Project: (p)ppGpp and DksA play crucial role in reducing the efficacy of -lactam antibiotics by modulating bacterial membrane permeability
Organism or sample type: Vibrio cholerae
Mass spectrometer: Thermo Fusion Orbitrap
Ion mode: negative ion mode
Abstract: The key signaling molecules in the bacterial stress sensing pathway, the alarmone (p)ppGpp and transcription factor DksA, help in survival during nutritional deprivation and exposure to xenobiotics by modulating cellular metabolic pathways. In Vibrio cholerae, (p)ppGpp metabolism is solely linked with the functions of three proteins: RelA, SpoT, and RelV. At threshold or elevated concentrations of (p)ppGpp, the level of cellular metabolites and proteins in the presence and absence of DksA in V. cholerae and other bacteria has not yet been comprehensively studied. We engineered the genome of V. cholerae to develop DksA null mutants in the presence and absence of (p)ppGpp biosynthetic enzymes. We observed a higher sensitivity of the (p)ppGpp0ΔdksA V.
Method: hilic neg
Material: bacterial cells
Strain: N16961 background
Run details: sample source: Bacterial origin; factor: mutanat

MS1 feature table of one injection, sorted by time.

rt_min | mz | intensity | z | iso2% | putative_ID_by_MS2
3.86 | 101.061 | 6.2e4 | - | - | C5H9O2-
3.89 | 300.182 | 8.5e4 | 1 | - | C15H26NO5-
3.92 | 266.090 | 1.6e5 | 1 | - | C10H12N5O4-
3.98 | 137.036 | 1.9e5 | 1 | - | C6H5N2O2-
3.98 | 118.931 | 6.1e4 | - | - |
4.01 | 108.902 | 2.1e5 | - | - |
4.04 | 121.029 | 7.7e4 | 1 | - |
4.07 | 318.976 | 1.0e5 | 1 | 38 |
4.07 | 185.046 | 1.0e5 | 1 | - | C8H9O5-
4.10 | 128.959 | 7.1e4 | - | - |
4.19 | 146.046 | 1.5e5 | - | - |
4.22 | 117.019 | 6.6e4 | 1 | - | C4H5O4-
4.28 | 283.078 | 2.6e5 | 1 | - |
4.28 | 242.078 | 9.3e4 | 1 | - |
4.31 | 110.899 | 1.5e5 | - | - |
4.34 | 105.019 | 1.9e5 | 1 | - | C3H5O4-
4.34 | 162.839 | 6.3e4 | - | - |
4.37 | 243.062 | 1.5e5 | 1 | - |
4.48 | 128.035 | 5.8e5 | 1 | - |
4.48 | 349.125 | 6.7e4 | 1 | - |
4.57 | 145.050 | 8.0e4 | - | - | C6H9O4-
4.60 | 354.106 | 8.5e4 | 1 | - | C13H16N5O7-
4.60 | 358.014 | 7.3e4 | - | - |
4.63 | 164.072 | 1.3e6 | 1 | 1 | C9H11NO2 [M-H]-
4.63 | 220.083 | 1.5e5 | 1 | - | C8H14NO6-
4.63 | 366.046 | 1.5e5 | 1 | 8 |
4.66 | 256.060 | 3.4e6 | 1 | 33 | C8H15ClNO6-
4.66 | 280.104 | 1.1e5 | 1 | - | C10H18NO8-
4.75 | 130.087 | 2.6e6 | 1 | - | C6H12NO2-
4.81 | 117.019 | 7.1e5 | 1 | 1 | C4H5O4-
4.81 | 105.019 | 7.2e4 | - | - | C3H5O4-
4.81 | 73.029 | 6.5e4 | - | - |
4.84 | 603.133 | 6.8e4 | 1 | - |
4.87 | 215.033 | 4.0e5 | 1 | 33 |
4.93 | 282.085 | 8.0e6 | 1 | 1 |
4.93 | 380.062 | 1.9e5 | - | - | C10H15N5O9P-
4.93 | 565.176 | 1.9e5 | 1 | 4 | C20H25N10O10-
4.93 | 283.082 | 1.1e5 | 1 | 8 |
4.93 | 150.042 | 7.4e4 | - | - |
4.93 | 398.095 | 6.1e4 | 1 | - |
4.96 | 601.153 | 9.7e5 | 1 | 31 | C20H26ClN10O10-
4.96 | 318.061 | 8.3e5 | 1 | 32 |
4.96 | 356.017 | 1.9e5 | - | - |
4.96 | 261.055 | 1.6e5 | 1 | 5 | C9H13N2O5S-
4.96 | 267.074 | 1.3e5 | - | - | C10H11N4O5-
4.96 | 279.039 | 8.2e4 | - | - |
4.96 | 675.086 | 6.7e4 | 1 | 65 |
4.99 | 237.062 | 1.3e5 | 1 | - | C8H13O8-
4.99 | 391.994 | 1.0e5 | 1 | 71 |
5.17 | 115.004 | 6.2e5 | 1 | - |
5.19 | 215.067 | 7.6e4 | - | - | C8H11N2O5-
5.22 | 160.842 | 2.2e5 | - | - |
5.22 | 162.839 | 2.2e5 | 1 | 32 |
5.22 | 92.928 | 7.3e4 | - | - |
5.25 | 121.029 | 6.6e4 | - | - |
5.28 | 148.044 | 5.6e5 | 1 | 4 |
5.28 | 217.048 | 9.3e4 | 1 | 35 |
5.28 | 159.077 | 8.1e4 | 1 | - | C6H11N2O3-
5.31 | 197.808 | 2.6e5 | 1 | 45 |
5.31 | 279.039 | 2.3e5 | - | - |
5.31 | 267.074 | 2.0e5 | 1 | - |
5.31 | 195.811 | 1.9e5 | - | - |
5.31 | 303.050 | 7.7e4 | - | - |
5.31 | 274.093 | 7.0e4 | - | - |
5.31 | 281.036 | 7.0e4 | - | - |
5.31 | 202.072 | 6.1e4 | - | - |
5.31 | 153.868 | 6.0e4 | - | - |
5.34 | 215.033 | 1.6e6 | 1 | 34 |
5.34 | 147.030 | 1.4e5 | 1 | - | C5H7O5-
5.43 | 958.519 | 1.1e5 | 2 | - |
5.49 | 133.014 | 7.2e6 | 1 | 1 | C4H5O5-
5.52 | 116.072 | 8.9e5 | 1 | - |
5.52 | 179.056 | 4.7e5 | 1 | 2 |
5.52 | 174.041 | 4.2e5 | 1 | - |
5.52 | 71.014 | 1.3e5 | 1 | - |
5.52 | 143.035 | 9.7e4 | 1 | - |
5.52 | 161.045 | 9.7e4 | 1 | 16 | C6H9O5-
5.52 | 113.024 | 9.5e4 | 1 | - |
5.52 | 239.077 | 7.7e4 | 1 | - | C8H15O8-
5.55 | 89.024 | 1.4e5 | 1 | - |
5.58 | 180.067 | 7.3e5 | 1 | 1 |
5.64 | 245.043 | 9.0e5 | 1 | 1 | C6H14O8P-
5.64 | 114.056 | 3.4e5 | 1 | - |
5.70 | 257.078 | 2.4e5 | 1 | - | C10H13N2O6-
5.70 | 127.001 | 1.0e5 | - | - |
5.73 | 217.003 | 2.2e5 | 1 | 2 |
5.76 | 142.975 | 3.3e5 | - | - |
5.76 | 132.946 | 8.4e4 | - | - |
5.79 | 237.062 | 8.6e4 | - | - | C8H13O8-
5.82 | 157.994 | 6.1e4 | - | - |
5.88 | 219.978 | 1.0e5 | - | - |
5.91 | 147.030 | 2.3e5 | - | - |
5.91 | 554.020 | 1.6e5 | 1 | 17 |
5.91 | 101.024 | 1.6e5 | 1 | - | C4H5O3-
5.91 | 188.056 | 1.3e5 | - | - | C7H10NO5-
5.91 | 538.047 | 7.4e4 | - | - |
5.93 | 146.046 | 5.5e7 | 1 | 1 | C5H9NO4 [M-H]-
5.93 | 128.035 | 6.1e6 | 1 | 1 |
5.93 | 102.056 | 2.9e6 | 1 | - | C4H8NO2-
5.93 | 174.041 | 2.0e6 | 1 | - |
5.93 | 331.055 | 1.9e6 | 1 | 7 |
5.93 | 257.078 | 7.0e5 | 1 | - | C10H13N2O6-
5.93 | 369.011 | 4.3e5 | 1 | 13 |
5.93 | 315.081 | 3.5e5 | 1 | - | C10H16N2NaO8-
5.93 | 245.114 | 2.7e5 | 1 | - |
5.93 | 382.550 | 2.2e5 | 2 | - |
5.93 | 264.073 | 1.9e5 | 1 | - | C9H14NO8-
5.93 | 147.043 | 1.8e5 | - | - |
5.93 | 516.064 | 1.8e5 | 1 | 13 | C14H21F3NO14S-
5.93 | 353.037 | 1.5e5 | 1 | - |
5.93 | 159.077 | 1.3e5 | - | - |
5.93 | 293.099 | 1.1e5 | 1 | - |
5.93 | 129.019 | 1.1e5 | - | - |
5.93 | 146.516 | 8.9e4 | - | - |
5.93 | 145.577 | 8.6e4 | - | - |
5.96 | 133.014 | 2.0e7 | 1 | 1 | C4H5O5-
5.96 | 115.004 | 2.4e6 | 1 | 1 | C4H3O4-
5.96 | 606.075 | 1.0e6 | 1 | 5 |
5.96 | 306.077 | 2.1e5 | 1 | - |
5.96 | 71.014 | 2.1e5 | 1 | - |
5.96 | 678.096 | 1.9e5 | 1 | - |
5.96 | 558.065 | 1.8e5 | 1 | - | C15H22N5O14P2-
5.96 | 259.130 | 1.4e5 | 1 | - |
5.96 | 184.002 | 1.3e5 | 1 | - |
5.96 | 644.031 | 8.2e4 | 1 | - |
5.96 | 302.534 | 8.0e4 | 2 | - |
5.96 | 234.062 | 7.1e4 | - | - |
5.96 | 243.062 | 6.8e4 | - | - |
5.96 | 134.865 | 6.5e4 | - | - |
5.99 | 338.544 | 3.8e5 | 1 | - |
5.99 | 132.030 | 3.1e5 | 1 | - | C4H7NO4 [M-H]-
5.99 | 316.044 | 2.3e5 | - | - | C8H15NO10P-
5.99 | 318.060 | 1.9e5 | 1 | - | C8H17NO10P-
5.99 | 354.000 | 1.2e5 | - | - |
5.99 | 181.986 | 9.0e4 | - | - |
5.99 | 339.046 | 7.0e4 | 2 | - |
5.99 | 156.066 | 6.8e4 | - | - |
5.99 | 356.016 | 6.7e4 | - | - |
6.02 | 346.056 | 3.9e5 | 1 | - | C10H13N5O7P-
6.02 | 323.029 | 3.6e5 | 1 | - |
6.02 | 98.025 | 3.3e5 | - | - |
6.02 | 96.960 | 1.4e5 | - | - |
6.05 | 88.040 | 4.9e5 | 1 | - |
6.05 | 160.061 | 3.5e5 | 1 | - |
6.05 | 344.040 | 7.5e4 | - | - |
6.08 | 233.078 | 7.4e5 | 1 | - |
6.08 | 247.094 | 3.1e5 | 1 | - | C9H15N2O6-
6.08 | 565.048 | 2.1e5 | 1 | - | Uridine diphosphate glucose, C15H24N2O17P2 [M-H]-
6.08 | 213.017 | 1.9e5 | - | - | C5H10O7P-
6.08 | 466.988 | 8.3e4 | - | - |
6.08 | 414.021 | 7.1e4 | - | - |
6.08 | 246.062 | 6.2e4 | - | - |
6.08 | 146.066 | 6.0e4 | - | - |
6.11 | 229.012 | 2.0e6 | 1 | 2 | C5H10O8P-
6.11 | 191.020 | 1.8e6 | 1 | 2 | Citric acid, C6H8O7 [M-H]-
6.11 | 300.049 | 1.0e6 | 1 | 2 |
6.11 | 244.023 | 5.6e5 | 1 | 3 | C5H11NO8P-
6.11 | 129.039 | 2.5e5 | - | - |
6.11 | 281.979 | 2.2e5 | - | - |
6.11 | 118.051 | 2.1e5 | 1 | - | C4H8NO3-
6.11 | 488.162 | 1.9e5 | - | - |
6.11 | 257.007 | 1.9e5 | 1 | - |
6.11 | 226.996 | 1.7e5 | - | - |
6.11 | 111.009 | 1.6e5 | - | - |
6.11 | 376.065 | 1.2e5 | - | - |
6.11 | 205.035 | 1.0e5 | 1 | - |
6.11 | 217.083 | 8.4e4 | - | - |
6.11 | 402.668 | 8.2e4 | 2 | - |
6.11 | 146.068 | 8.2e4 | - | - |
6.11 | 184.986 | 7.8e4 | - | - |
6.11 | 88.988 | 7.0e4 | - | - |
6.11 | 146.026 | 6.5e4 | - | - |
6.11 | 211.001 | 6.4e4 | - | - |
6.11 | 179.020 | 6.3e4 | - | - |
6.14 | 168.991 | 1.2e6 | - | - |
6.14 | 275.089 | 2.0e5 | - | - | C10H15N2O7-
6.14 | 362.603 | 1.2e5 | 2 | - |
6.14 | 511.107 | 7.7e4 | 1 | - |
6.14 | 444.032 | 6.3e4 | - | - |
6.14 | 243.099 | 6.2e4 | - | - |
6.17 | 171.006 | 1.1e6 | 1 | 4 | C3H8O6P-
6.17 | 595.664 | 8.2e5 | 2 | - |
6.17 | 338.989 | 6.2e5 | 1 | - | C6H13O12P2-
6.17 | 266.968 | 8.5e4 | - | - |
6.17 | 493.027 | 6.2e4 | - | - |
6.20 | 399.010 | 4.1e5 | 1 | 3 | C8H17O14P2-
6.20 | 341.005 | 3.5e5 | 1 | - |
6.20 | 429.021 | 3.4e5 | 1 | - | C9H19O15P2-
6.20 | 324.973 | 3.1e5 | 1 | 9 |
6.20 | 524.626 | 2.7e5 | 2 | - |
6.20 | 535.085 | 1.5e5 | 2 | - |
6.20 | 303.012 | 1.4e5 | - | - | C7H12O11P-
6.20 | 401.026 | 1.1e5 | - | - |
6.20 | 459.031 | 9.9e4 | - | - |
6.20 | 318.512 | 7.4e4 | - | - |
6.20 | 470.047 | 6.1e4 | 1 | - |
6.20 | 442.053 | 6.0e4 | 2 | - |
6.23 | 154.975 | 6.4e5 | 1 | 1 |
6.23 | 326.989 | 1.7e5 | 1 | - | C5H13O12P2-
6.23 | 384.994 | 1.3e5 | 1 | - |
